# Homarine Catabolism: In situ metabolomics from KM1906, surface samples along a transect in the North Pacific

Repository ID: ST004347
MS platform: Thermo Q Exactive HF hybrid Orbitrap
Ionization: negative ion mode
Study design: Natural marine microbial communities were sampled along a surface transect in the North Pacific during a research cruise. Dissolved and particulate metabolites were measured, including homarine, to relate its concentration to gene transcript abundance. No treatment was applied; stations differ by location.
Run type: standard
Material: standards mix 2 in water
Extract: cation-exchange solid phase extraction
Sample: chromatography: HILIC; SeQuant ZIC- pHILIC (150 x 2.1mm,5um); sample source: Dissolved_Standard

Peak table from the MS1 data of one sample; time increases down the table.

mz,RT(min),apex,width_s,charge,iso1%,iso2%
74.024,10.68,5.4e4,7,-,-,-
96.008,10.68,4.6e4,11,-,-,-
174.059,10.69,2.3e5,14,-,-,-
262.013,10.71,7.2e4,13,-,-,-
115.003,10.71,6.2e4,17,-,-,-
176.929,10.71,5.4e4,8,-,-,-
211.067,10.71,4.5e4,7,-,-,-
218.049,10.73,2.5e5,15,-,-,-
240.031,10.73,2.5e5,14,-,-,-
300.904,10.73,1.2e5,11,-,-,-
216.921,10.73,6.2e4,7,-,-,-
345.996,10.73,6.0e4,6,-,-,-
123.975,10.73,4.8e4,12,-,-,-
184.967,10.74,7.8e4,24,-,-,-
150.937,10.74,4.2e4,7,-,-,-
174.961,10.76,9.7e4,65,-,-,-
161.045,10.76,7.3e4,27,-,-,-
208.934,10.76,5.7e4,12,-,-,-
134.960,10.76,4.7e4,9,-,-,-
61.002,10.77,2.1e5,5,-,-,-
195.905,10.77,1.2e5,36,-,-,-
294.904,10.77,9.4e4,12,-,-,-
227.057,10.77,7.4e4,26,-,-,-
157.011,10.77,7.3e4,41,-,-,-
82.960,10.77,5.5e4,18,-,-,-
292.892,10.79,1.5e5,11,-,-,-
86.024,10.79,9.5e4,4,-,-,-
140.071,10.79,8.4e4,12,-,-,-
114.933,10.79,7.1e4,19,-,-,-
204.913,10.79,5.9e4,13,-,-,-
117.928,10.80,1.1e5,50,-,-,-
283.629,10.80,7.3e4,12,-,-,-
124.022,10.80,4.9e4,13,-,-,-
234.921,10.82,7.7e4,23,-,-,-
331.555,10.84,2.1e5,13,-,-,-
686.099,10.84,1.8e5,16,-,-,-
708.081,10.84,5.6e4,7,-,-,-
91.980,10.84,5.0e4,7,-,-,-
87.008,10.84,4.8e4,8,-,-,-
212.131,10.85,1.4e5,9,-,-,-
258.921,10.85,7.6e4,17,-,-,-
74.024,10.85,5.8e4,6,-,-,-
107.035,10.87,2.2e5,16,-,-,-
125.004,10.87,7.6e4,14,-,-,-
93.017,10.87,5.1e4,6,-,-,-
299.969,10.88,1.0e5,10,-,-,-
145.051,10.88,6.6e4,16,-,-,-
139.960,10.92,2.0e5,13,-,-,-
280.929,10.92,1.7e5,11,-,-,-
341.937,10.92,1.1e5,19,-,-,-
123.954,10.92,5.0e4,12,-,-,-
109.040,10.93,3.0e5,13,-,-,-
375.950,10.93,2.7e5,16,-,-,-
249.022,10.93,1.6e5,15,-,-,-
115.039,10.93,1.4e5,22,-,-,-
302.911,10.93,1.2e5,11,-,-,-
68.013,10.93,9.9e4,10,-,-,-
273.000,10.93,8.0e4,10,-,-,-
207.989,10.95,1.4e5,19,-,-,-
227.008,10.95,9.5e4,31,-,-,-
138.952,10.95,4.9e4,5,-,-,-
79.956,10.96,2.9e5,17,-,-,-
229.971,10.96,1.9e5,21,-,-,-
78.966,10.96,9.8e4,27,-,-,-
298.972,10.96,9.3e4,12,-,-,-
416.961,10.96,6.6e4,13,-,-,-
457.993,10.96,4.8e4,6,-,-,-
310.997,10.98,1.8e5,14,-,-,-
212.133,10.98,1.4e5,41,-,-,-
376.968,10.98,1.3e5,14,-,-,-
125.006,10.98,1.2e5,11,-,-,-
208.985,10.98,1.1e5,14,-,-,-
148.025,10.98,1.1e5,37,-,-,-
61.036,10.98,9.7e4,36,-,-,-
418.001,10.98,9.6e4,10,-,-,-
61.037,10.98,7.3e4,15,-,-,-
96.969,10.99,7.9e4,6,-,-,-
269.964,11.01,2.8e5,19,-,-,-
319.955,11.01,1.2e5,23,-,-,-
140.958,11.01,5.4e4,9,-,-,-
203.056,11.03,7.7e4,14,-,-,-
375.929,11.03,7.0e4,10,-,-,-
163.999,11.04,3.2e5,20,-,-,-
234.921,11.04,1.0e5,16,-,-,-
138.019,11.04,8.9e4,74,-,-,-
285.938,11.04,6.2e4,8,-,-,-
65.013,11.06,1.0e5,12,-,-,-
114.933,11.06,5.1e4,10,-,-,-
74.992,11.06,4.9e4,7,-,-,-
335.936,11.07,1.3e5,15,-,-,-
215.082,11.09,7.0e4,22,-,-,-
255.009,11.12,9.0e4,4,-,-,-
342.048,11.12,6.6e4,6,-,-,-
97.065,11.12,4.5e4,7,-,-,-
143.070,11.14,1.7e5,14,-,-,-
87.008,11.14,7.3e4,13,-,-,-
74.024,11.15,7.7e4,5,-,-,-
99.008,11.19,5.0e4,11,-,-,-
125.060,11.19,5.0e4,19,-,-,-
184.967,11.20,1.2e5,39,-,-,-
